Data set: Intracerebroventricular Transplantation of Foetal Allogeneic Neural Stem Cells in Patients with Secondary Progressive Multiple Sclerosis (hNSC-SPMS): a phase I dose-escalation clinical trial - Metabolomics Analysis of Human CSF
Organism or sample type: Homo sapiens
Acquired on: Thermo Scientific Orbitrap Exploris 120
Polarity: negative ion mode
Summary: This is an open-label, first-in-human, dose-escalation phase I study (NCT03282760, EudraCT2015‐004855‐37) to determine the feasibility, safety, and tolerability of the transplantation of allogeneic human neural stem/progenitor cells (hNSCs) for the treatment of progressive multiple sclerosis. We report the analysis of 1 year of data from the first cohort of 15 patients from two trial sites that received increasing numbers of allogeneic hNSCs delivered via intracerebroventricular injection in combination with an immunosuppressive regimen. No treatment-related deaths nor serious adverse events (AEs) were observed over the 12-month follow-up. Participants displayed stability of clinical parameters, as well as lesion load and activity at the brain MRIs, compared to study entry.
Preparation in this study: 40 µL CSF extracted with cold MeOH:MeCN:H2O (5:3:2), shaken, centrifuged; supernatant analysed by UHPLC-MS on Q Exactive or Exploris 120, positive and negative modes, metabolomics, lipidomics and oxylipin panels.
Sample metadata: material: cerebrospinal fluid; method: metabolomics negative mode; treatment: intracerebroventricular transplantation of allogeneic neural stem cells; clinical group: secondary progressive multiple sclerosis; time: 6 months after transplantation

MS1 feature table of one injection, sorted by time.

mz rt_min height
696.6636 0.65 2.2e5
191.0560 0.65 2.2e5
836.0088 0.65 2.2e5
697.3290 0.65 1.8e5
117.0194 0.65 1.8e5
423.0740 0.65 1.8e5
802.6705 0.65 1.7e5
694.0012 0.65 1.6e5
303.9799 0.65 1.4e5
125.9464 0.65 1.3e5
498.3247 0.65 1.3e5
296.0381 0.65 1.3e5
498.9905 0.65 1.2e5
307.1148 0.65 1.2e5
552.6591 0.65 1.1e5
409.9860 0.65 1.0e5
903.7603 0.65 9.7e4
463.9875 0.65 8.8e4
177.0405 0.65 7.3e4
821.0047 0.65 7.1e4
229.0118 0.65 7.0e4
834.6777 0.65 6.4e4
148.8639 0.65 1.1e6
499.0895 0.65 4.8e5
197.9732 0.65 2.2e5
721.1465 0.65 9.6e4
262.7840 0.65 1.1e6
182.9472 0.65 9.0e5
497.0929 0.65 8.8e5
154.9337 0.65 8.6e5
571.1116 0.65 5.6e5
160.8421 0.65 1.8e5
80.9749 0.65 1.7e5
425.0710 0.65 8.9e4
184.9443 0.66 6.3e5
390.7093 0.66 1.0e6
332.7508 0.66 9.6e5
508.6237 0.66 8.9e5
156.8778 0.66 4.7e5
624.5406 0.67 1.3e6
578.5622 0.67 7.1e5
236.8839 0.67 1.2e6
124.9914 0.67 9.5e5
260.9791 0.67 7.2e5
320.9347 0.67 6.2e5
78.9189 0.67 5.4e5
262.9762 0.67 4.9e5
108.9020 0.67 4.3e5
205.0175 0.68 8.9e5
128.0353 0.68 6.6e5
350.9631 0.68 1.2e6
432.9661 0.68 9.3e5
267.0726 0.68 6.7e5
485.0240 0.68 4.4e5
104.0353 0.68 2.6e5
797.0414 0.69 1.3e6
112.9856 0.69 1.3e6
701.0230 0.69 1.0e6
391.0712 0.69 1.0e6
325.1253 0.69 1.0e6
309.0681 0.69 9.8e5
403.0834 0.69 8.7e5
473.0741 0.69 8.5e5
485.0032 0.69 8.3e5
276.9918 0.69 8.2e5
358.9949 0.69 7.9e5
118.0510 0.69 6.9e5
440.9979 0.69 6.7e5
187.0379 0.69 6.6e5
213.0493 0.69 6.6e5
200.0540 0.69 6.3e5
343.0621 0.69 6.1e5
125.0244 0.69 4.7e5
879.0444 0.69 4.1e5
605.0043 0.69 4.0e5
194.9880 0.69 3.3e5
649.0094 0.69 3.3e5
731.0119 0.69 3.2e5
377.0554 0.69 2.4e5
719.0830 0.69 2.3e5
470.9616 0.69 2.2e5
88.0404 0.69 1.2e6
130.0622 0.69 1.0e6
177.0405 0.69 1.0e6
821.0028 0.69 6.7e5
567.0063 0.69 5.6e5
159.0299 0.69 4.7e5
458.0744 0.69 4.5e5
83.0139 0.69 3.9e5
298.1144 0.69 3.7e5
170.0435 0.69 2.6e5
154.0622 0.69 7.4e5
121.0507 0.69 6.0e5
294.0685 0.69 4.4e5
331.0500 0.69 4.1e5
317.0233 0.69 3.2e5
470.9876 0.69 3.1e5
249.0469 0.69 3.1e5
167.0438 0.69 2.9e5
297.1191 0.70 1.4e6
